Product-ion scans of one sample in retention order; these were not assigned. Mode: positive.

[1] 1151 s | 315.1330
252.0983   100
227.1149   65
214.1222   49
260.1457   28
210.0879   22
226.1127   14
253.1308   13
255.1120   12
273.1262   12
287.1266   8
213.1431   8
225.2456   7
272.1211   6
241.1256   6
255.7385   6
297.1160   6
211.1446   3
252.2502   3

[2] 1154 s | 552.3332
121.0647   100
133.0858   53
255.0657   43
93.0694   43
161.0895   26
165.0809   23
147.0792   20
153.1188   19
246.0798   16
119.0519   8
89.0624   8

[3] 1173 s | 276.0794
202.0943   100
230.0470   85
244.0534   78
231.0603   49
210.0682   42
260.0555   28
258.0789   12

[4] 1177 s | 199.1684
83.0475   100
67.0525   97
109.1041   85
69.0703   83
199.1657   51
81.0650   24
123.1128   18
71.0494   17
109.8711   13
69.0976   12
121.1006   11
135.1189   10
70.0870   5

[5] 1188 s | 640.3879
121.0635   100
119.0458   54
73.0618   48
238.1199   9
89.0628   9
203.0289   5
496.1547   4

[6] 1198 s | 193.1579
107.0858   100
97.0629   79
105.0669   32
193.1583   26
175.1510   13
127.0312   12
79.0495   11
149.1289   6
121.1073   4

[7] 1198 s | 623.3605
121.0622   100
89.0622   29
228.0043   27
231.1290   17
210.1489   12
165.0864   12
87.0479   11
93.0685   4
191.2419   3
409.3176   3

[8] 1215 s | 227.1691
182.1662   100
111.0779   93
67.0545   90
69.0696   60
85.0680   53
109.0984   40
105.0714   37
137.0895   37
95.0518   33
181.1724   31
191.1425   30
79.0516   28
141.0882   28
150.0996   28
81.0769   26
97.0628   25
107.0816   23
93.0702   21
83.0822   21
82.0756   20
210.1612   10
136.1191   10
96.0847   9
55.0504   8
117.1468   8
173.1519   7
167.1344   6
67.0934   5
97.0998   5

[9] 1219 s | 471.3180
86.0955   100
199.1754   32
325.0975   30
258.0688   22
162.1403   19
135.1160   6
132.0963   6
397.2449   5

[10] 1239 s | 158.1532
158.1510   100
102.0883   72
84.9425   16
72.9862   15
95.9714   15
89.0890   10
116.1039   5

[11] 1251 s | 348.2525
219.1714   100
67.0518   38
154.0548   29
130.0770   27
302.1780   10
238.8945   8
259.0530   5

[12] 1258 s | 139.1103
81.0719   100
79.5094   13
53.5917   13

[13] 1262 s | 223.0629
207.0332   100
190.9961   42
105.0322   24
141.9343   17
131.0883   13
147.1327   13
208.0222   12
107.0898   8
208.0540   6
74.0160   4

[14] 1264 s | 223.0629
207.0332   100
81.0730   25
166.0116   22
191.0001   18
133.8651   6
207.2333   3
209.9403   2

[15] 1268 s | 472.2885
99.0456   100
124.1219   42
413.0753   35
216.1229   29
296.2016   26
81.0677   25
217.1133   19
125.0487   10
284.1756   10
258.1867   7
102.0880   5

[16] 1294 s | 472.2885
216.1218   100
159.0637   57
258.1706   54
107.0822   33
211.1072   15
440.5355   14
128.1017   12
101.0216   12
201.1050   11
123.1121   9
182.8725   3

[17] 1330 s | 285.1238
109.0969   100
100.1349   55
69.0659   35

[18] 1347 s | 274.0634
242.0426   100
259.0409   56
213.0601   19
214.0393   11
210.0646   10
56.0641   8
245.0070   8
173.8470   8
182.0709   5
121.1012   4
144.8843   2

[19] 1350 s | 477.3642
250.1773   100
242.1483   14
129.0640   13
121.8918   11
402.8152   6
251.8839   4
200.1351   4

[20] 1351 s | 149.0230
121.0235   100
149.0203   78
131.0808   63
65.0357   34
121.0999   26
84.0527   22
93.0397   6

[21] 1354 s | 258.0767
210.0664   100
243.0451   59
198.0665   22
215.0473   21
182.0725   14
61.0108   8
155.0645   4
181.0582   3
171.0806   3
242.0288   2
229.0503   2
211.0735   2
188.0371   2
197.0607   2

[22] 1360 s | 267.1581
191.1025   100
203.1780   59
205.1167   50
119.0793   44
163.1045   24
157.0992   23
147.0767   18
209.1180   11
154.9558   9
155.0414   8

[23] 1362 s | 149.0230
93.0327   100
65.0384   77
149.0209   54
57.9386   52
121.0372   24

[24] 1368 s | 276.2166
244.0431   100
223.1637   72
165.1223   46
185.1114   34
231.0575   32
171.0995   27
229.0255   21
67.0545   20
247.7768   16
229.0798   11
129.0484   11
81.0682   9
210.0789   9
99.0394   9
244.8161   7
204.0757   6
107.0878   5
169.1127   5
155.0988   5
246.0217   5
154.9766   5
81.0945   3
109.0964   3
244.7762   2
153.0845   2
165.1962   2

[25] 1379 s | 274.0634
242.0400   100
259.0422   32
107.0858   19
122.0015   18
212.0637   11
210.0610   7
131.0616   6
235.9255   4
226.0659   3
175.8786   3

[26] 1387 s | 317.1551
205.0257   100
149.0918   54
103.0974   30
121.1004   23
137.0529   23
189.1655   22

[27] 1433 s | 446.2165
119.0814   100
111.0417   33
135.1246   14
262.0110   11
181.0766   6

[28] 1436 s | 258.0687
258.0702   100
210.0645   51
242.0357   21
243.0388   18
198.0677   16
78.0724   3

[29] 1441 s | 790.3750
105.0707   100
121.0614   76
87.0459   24
93.0688   16
129.0559   13
106.8858   10
431.1720   9
207.1389   9
267.1081   7
415.9998   5
470.3495   3

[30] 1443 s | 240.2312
165.1614   100
112.2554   89
82.0685   41
112.2775   38
95.6665   27

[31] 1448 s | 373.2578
109.1026   100
185.1439   66
255.0922   50
107.0844   43

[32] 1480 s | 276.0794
244.0505   100
97.0675   74
243.0378   50
80.0466   30
258.0623   24
212.0766   23
229.0421   23
173.0604   17
156.0603   15
216.0447   12
244.1243   8
135.0738   6
165.1220   6
244.2655   5
231.8827   3

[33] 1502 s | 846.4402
119.0861   100
135.0799   32
111.0435   10
107.0857   8
91.0484   6
83.0470   2
85.0300   2

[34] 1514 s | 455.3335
239.1588   100
293.8069   13
127.1042   12
279.1478   9

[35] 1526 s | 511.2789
93.0717   100
105.0314   54
83.0505   53
126.0158   52
218.0853   49
200.0651   47
67.0551   47
128.0573   46
123.1138   41
291.1397   39
126.0729   36
138.0527   35
165.0621   33
388.1926   33
294.1064   31
279.1697   30
145.0139   29
349.1523   28
277.1169   28
135.0809   27
151.1116   25
109.0973   25
171.0708   24
209.0962   22
229.1599   21
296.1381   20
140.0608   19
247.1885   18
253.1533   18
164.0303   18
189.1601   18
324.7814   17
338.1255   17
215.1578   13
65.0389   13
332.1381   13

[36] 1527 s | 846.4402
119.0855   100
135.0794   37
107.0844   11
69.0297   3
147.0633   3
145.1054   2
157.0546   2
81.0294   2

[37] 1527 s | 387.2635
123.1196   100
331.1331   47
109.1016   46
147.1127   35
95.0504   29
99.0384   23
129.0645   19
165.1264   15
101.0582   14
83.0523   10
175.0162   7
150.1486   7
125.9410   6
84.0511   5
181.0281   5
127.1014   4

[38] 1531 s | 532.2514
119.0852   100
120.0882   12
133.0653   11
91.0556   5
83.0502   4
69.0343   3
85.0292   3
135.0815   3
105.0712   2

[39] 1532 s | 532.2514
119.0854   100
120.0885   13
133.0640   11
135.0783   3
69.0345   3
107.0859   3
83.0483   3
91.0535   2
55.0553   2

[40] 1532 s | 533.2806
119.0852   100
120.0889   44
133.0606   19
135.0806   7
103.0507   7
83.0459   6
105.0672   6
134.0683   6
129.0461   5
161.0944   3
143.0848   3
83.0136   2
117.0654   2
119.1561   2
145.0943   2
159.1096   2

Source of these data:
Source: Streptomyces sp.
MS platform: 6530A Q-TOF LC/MS
Preparation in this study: Bacterial extracts at 300 ng/uL, 2 uL injection, reverse phase C18 LC, positive electrospray ionization on an Agilent 6530A Q-TOF.
Latitude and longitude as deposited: 26.59 N, 102.03 W
Data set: Mexican Actinobacterial Isolates
